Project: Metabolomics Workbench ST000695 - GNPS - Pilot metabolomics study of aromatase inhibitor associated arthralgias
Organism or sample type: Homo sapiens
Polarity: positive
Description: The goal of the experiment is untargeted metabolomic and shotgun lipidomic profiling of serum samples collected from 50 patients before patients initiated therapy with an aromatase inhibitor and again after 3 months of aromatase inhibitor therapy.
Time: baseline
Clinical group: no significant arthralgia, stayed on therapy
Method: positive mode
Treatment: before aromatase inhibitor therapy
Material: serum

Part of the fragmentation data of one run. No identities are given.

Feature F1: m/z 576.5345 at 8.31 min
mz <- c(121.069, 133.085, 447.253, 496.422, 559.387, 559.482, 576.530)
intensity <- c(2, 1, 1, 10, 8, 11, 100)

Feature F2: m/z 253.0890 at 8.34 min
mz <- c(59.063, 116.968, 134.979, 195.036, 253.089)
intensity <- c(37, 60, 5, 100, 11)

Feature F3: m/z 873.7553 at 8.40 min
mz <- c(184.073, 815.700, 873.749)
intensity <- c(18, 100, 16)

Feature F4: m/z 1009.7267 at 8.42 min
mz <- c(184.073, 815.699, 1009.727)
intensity <- c(13, 100, 20)

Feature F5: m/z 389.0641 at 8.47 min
mz <- c(116.968, 195.036, 371.057, 389.069)
intensity <- c(27, 100, 17, 5)

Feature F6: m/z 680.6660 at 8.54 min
mz <- c(59.063, 264.270, 495.267, 551.327, 604.599, 607.392, 622.611, 662.645, 663.454, 680.666)
intensity <- c(15, 1, 2, 3, 4, 3, 1, 1, 12, 100)

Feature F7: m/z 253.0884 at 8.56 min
mz <- c(59.063, 116.968, 134.979, 195.037, 253.091)
intensity <- c(42, 66, 6, 100, 11)

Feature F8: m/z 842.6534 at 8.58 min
mz <- c(116.967, 184.073, 185.073, 195.036, 630.632, 648.619, 784.592, 824.705, 842.666)
intensity <- c(3, 33, 4, 68, 4, 3, 16, 5, 100)

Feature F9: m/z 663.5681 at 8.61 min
mz <- c(278.286, 279.282, 369.355, 383.152, 495.271, 607.397, 627.625, 645.636, 663.572)
intensity <- c(26, 11, 18, 4, 21, 14, 6, 100, 13)

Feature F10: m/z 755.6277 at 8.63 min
mz <- c(59.063, 195.044, 670.606, 693.593, 693.628, 755.638)
intensity <- c(13, 4, 72, 14, 5, 100)

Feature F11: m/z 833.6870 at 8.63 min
mz <- c(59.062, 59.070, 184.077, 195.039, 371.363, 517.330, 561.458, 628.537, 650.513, 650.578, 668.614, 773.608, 774.504, 774.550, 774.595, 778.595, 804.119, 816.688, 829.712)
intensity <- c(19, 6, 46, 9, 9, 7, 11, 35, 8, 100, 16, 13, 13, 26, 63, 39, 9, 13, 18)

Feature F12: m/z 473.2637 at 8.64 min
mz <- c(59.063, 116.969, 134.983, 195.036, 199.050, 201.046, 237.083, 279.094, 473.263)
intensity <- c(26, 11, 4, 51, 3, 4, 42, 26, 100)

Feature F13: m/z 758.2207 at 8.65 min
mz <- c(147.065, 184.072, 207.032, 221.084, 225.040, 266.999, 281.051, 295.105, 299.062, 326.966, 341.017, 344.979, 355.069, 415.035, 429.087, 503.106, 741.197, 758.219)
intensity <- c(2, 10, 1, 3, 1, 1, 15, 1, 2, 1, 6, 1, 5, 5, 8, 12, 1, 100)

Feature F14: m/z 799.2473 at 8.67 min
mz <- c(59.063, 184.074, 217.018, 411.046, 587.056, 605.075, 799.250)
intensity <- c(9, 12, 45, 86, 7, 27, 100)

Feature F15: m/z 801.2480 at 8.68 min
mz <- c(59.063, 184.073, 195.037, 217.015, 219.174, 411.050, 412.055, 801.243)
intensity <- c(9, 93, 11, 5, 6, 4, 5, 100)

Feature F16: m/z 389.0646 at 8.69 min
mz <- c(116.968, 195.036, 371.052, 389.066)
intensity <- c(26, 100, 19, 7)

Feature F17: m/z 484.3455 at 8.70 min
mz <- c(59.052, 59.056, 101.061, 117.089, 159.101, 175.136, 217.142, 270.268, 270.284, 271.285, 275.184, 327.196, 422.175, 424.076, 467.314, 484.350)
intensity <- c(3, 2, 24, 2, 2, 4, 9, 1, 7, 12, 3, 2, 5, 4, 36, 100)

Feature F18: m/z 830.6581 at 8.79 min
mz <- c(116.970, 184.073, 185.076, 195.036, 618.614, 812.706)
intensity <- c(5, 100, 10, 92, 4, 6)

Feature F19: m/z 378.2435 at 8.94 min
mz <- c(116.966, 147.111, 153.090, 217.205, 229.160, 231.179, 256.967, 257.977, 267.006, 279.097, 284.976, 286.956, 307.200, 317.987, 318.967, 319.088, 324.217, 325.219, 342.220, 343.248, 360.239, 361.243)
intensity <- c(21, 28, 19, 17, 23, 37, 70, 60, 19, 97, 22, 20, 34, 55, 46, 28, 100, 56, 60, 36, 22, 47)

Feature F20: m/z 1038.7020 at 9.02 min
mz <- c(195.036, 371.053, 389.065, 844.650, 844.685, 844.728, 985.748, 1021.831, 1021.872, 1038.697)
intensity <- c(55, 70, 100, 5, 6, 6, 8, 10, 5, 18)

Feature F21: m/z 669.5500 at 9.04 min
mz <- c(59.065, 161.131, 173.129, 195.035, 233.216, 243.211, 301.214, 339.291, 369.352, 370.343, 634.583, 651.642, 667.441)
intensity <- c(9, 5, 4, 19, 5, 4, 12, 5, 100, 5, 62, 11, 4)

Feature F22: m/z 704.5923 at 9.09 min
mz <- c(184.073, 185.082, 278.288, 367.339, 369.353, 669.563, 669.600, 686.572, 686.684, 704.597)
intensity <- c(12, 2, 1, 4, 30, 6, 1, 1, 1, 100)

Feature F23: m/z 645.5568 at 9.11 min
mz <- c(59.061, 123.118, 149.131, 195.040, 217.040, 367.332, 369.351, 610.440, 645.554)
intensity <- c(7, 4, 4, 9, 5, 27, 100, 8, 58)

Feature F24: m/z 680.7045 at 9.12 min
mz <- c(59.064, 367.337, 369.352, 439.202, 495.265, 551.328, 607.389, 635.642, 645.561, 663.455, 680.709)
intensity <- c(4, 10, 64, 5, 21, 23, 27, 5, 20, 100, 27)

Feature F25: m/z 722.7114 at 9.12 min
mz <- c(59.063, 147.121, 264.264, 278.282, 369.352, 521.446, 646.648, 664.666, 671.574, 686.641, 686.674, 687.485, 687.613, 704.688, 705.497, 705.516, 722.714)
intensity <- c(12, 1, 1, 1, 11, 1, 4, 1, 2, 1, 1, 1, 1, 4, 2, 1, 100)

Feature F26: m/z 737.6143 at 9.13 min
mz <- c(59.063, 59.090, 180.003, 194.998, 195.007, 432.286, 449.288, 579.372, 579.531, 632.643, 702.444, 702.560, 720.506, 720.581, 720.616, 737.620)
intensity <- c(5, 1, 1, 1, 1, 5, 2, 2, 8, 7, 1, 8, 11, 14, 2, 100)

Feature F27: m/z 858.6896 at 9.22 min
mz <- c(184.073, 185.078, 195.036, 545.454, 546.468, 547.468, 548.483, 549.480, 575.497, 587.467, 646.657, 686.639, 763.506, 775.548, 781.553, 793.537, 793.582, 798.511, 800.630, 823.597, 841.664, 841.711)
intensity <- c(45, 9, 100, 6, 21, 22, 6, 16, 8, 8, 7, 12, 21, 15, 7, 16, 6, 6, 6, 11, 13, 9)

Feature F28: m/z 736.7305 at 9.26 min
mz <- c(59.062, 178.999, 370.350, 437.363, 439.376, 463.379, 465.396, 491.407, 493.425, 519.442, 519.478, 521.452, 547.469, 549.478, 575.502, 701.572, 718.698, 719.591, 719.621, 736.733)
intensity <- c(4, 11, 6, 25, 79, 19, 100, 69, 45, 65, 7, 18, 84, 7, 31, 36, 16, 11, 7, 39)

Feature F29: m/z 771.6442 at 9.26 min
mz <- c(114.091, 184.067, 184.080, 352.202, 352.216, 360.340, 431.283, 498.393, 611.878, 630.542, 640.625, 640.650, 711.546, 711.581, 753.559, 753.571)
intensity <- c(38, 15, 4, 8, 58, 29, 47, 10, 16, 16, 38, 16, 100, 53, 30, 12)

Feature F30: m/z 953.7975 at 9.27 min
mz <- c(59.064, 184.073, 279.160, 360.352, 640.627, 675.669, 758.568, 759.578, 936.542, 953.792)
intensity <- c(2, 3, 6, 3, 17, 4, 10, 43, 3, 100)
